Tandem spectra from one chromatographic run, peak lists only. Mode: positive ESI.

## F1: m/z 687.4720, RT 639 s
117.097 7
380.250 8
389.253 9
409.270 12
438.290 13
438.791 5
447.294 12
467.311 12
467.814 6
496.331 10
496.832 5
505.335 10
525.352 7
554.374 5
563.378 9
621.419 11
679.461 13
687.473 100

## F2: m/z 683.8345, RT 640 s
117.097 51
175.137 45
380.249 51
389.253 73
409.270 75
438.289 83
438.793 36
447.295 97
467.311 72
467.812 39
496.332 54
505.336 79
525.353 49
554.374 32
563.377 70
621.418 79
679.460 100
680.464 36

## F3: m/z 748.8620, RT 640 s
99.087 51
117.097 100
157.128 51
175.138 84
389.254 51
409.271 49
417.267 67
438.290 50
446.288 61
447.295 66
475.309 51
504.330 49
505.337 62
563.378 51
621.422 56
679.461 55
695.455 48
737.505 63

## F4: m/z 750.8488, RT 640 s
117.097 6
175.138 5
389.253 5
409.271 5
417.265 5
438.291 6
446.289 7
447.293 6
467.312 6
475.311 6
504.331 7
505.336 6
533.350 5
563.379 5
621.422 5
679.464 5
737.503 5
750.849 100

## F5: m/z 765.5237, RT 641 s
99.086 5
117.096 8
175.138 6
409.271 6
410.261 6
438.292 7
439.280 7
447.295 7
468.303 7
496.331 6
497.323 7
505.337 6
526.345 6
563.379 5
621.420 6
679.461 6
737.501 5
765.525 100

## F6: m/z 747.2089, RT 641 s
117.097 100
157.127 66
175.138 94
389.254 69
409.271 70
417.268 69
438.292 70
446.289 83
447.293 96
467.312 77
475.310 73
504.330 76
505.336 79
533.350 65
563.380 69
679.462 85
695.459 66
737.503 87

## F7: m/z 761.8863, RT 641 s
117.096 100
175.139 82
389.256 66
409.270 57
410.262 61
438.291 63
439.285 79
447.296 66
467.312 69
468.302 80
497.324 76
505.335 57
526.345 61
679.462 65
735.837 92
736.170 76
737.502 71
739.486 65

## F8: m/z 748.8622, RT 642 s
99.087 58
117.097 100
175.138 72
389.254 50
405.249 48
417.269 48
438.292 55
446.288 57
447.293 66
463.288 48
475.309 57
504.331 57
505.336 65
533.350 52
563.377 52
621.420 57
679.459 57
737.502 73

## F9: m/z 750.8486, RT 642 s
117.096 6
175.138 5
389.255 5
409.269 5
417.267 6
438.292 5
446.287 6
447.295 6
467.313 5
475.310 6
504.331 6
505.336 5
562.372 5
563.378 5
621.421 5
679.462 6
737.504 6
750.849 100

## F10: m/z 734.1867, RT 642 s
117.097 94
175.138 53
389.252 53
419.264 52
447.296 58
453.298 53
467.313 52
482.314 60
505.338 66
563.380 61
621.421 59
679.460 55
686.806 67
687.140 100
687.476 63
709.471 54
730.833 53
731.166 67

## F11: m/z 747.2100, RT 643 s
117.097 100
157.128 54
175.138 85
389.254 60
417.268 75
438.291 70
446.288 75
447.295 84
467.312 60
475.310 71
504.330 60
505.338 72
533.352 63
562.370 63
563.377 67
621.418 63
679.462 70
737.504 85

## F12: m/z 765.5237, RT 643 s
117.097 7
381.241 6
389.254 5
409.268 7
410.261 8
438.290 6
439.283 8
447.295 6
467.310 7
468.304 8
497.327 8
526.346 7
555.365 7
563.379 5
621.419 6
679.461 6
737.504 6
765.524 100

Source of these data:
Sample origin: Mus musculus
Instrument: impact
Material: feces
Extract: 50% methanol
Method: LC-MS C18 positive ESI, maXis Impact
Health: Chagas disease (infected)
Latitude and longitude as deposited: 32.84 N, 117.26 W
Treatment: Trypanosoma cruzi infection (CL+Luc)
Infection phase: post
Time: day 49 post-infection
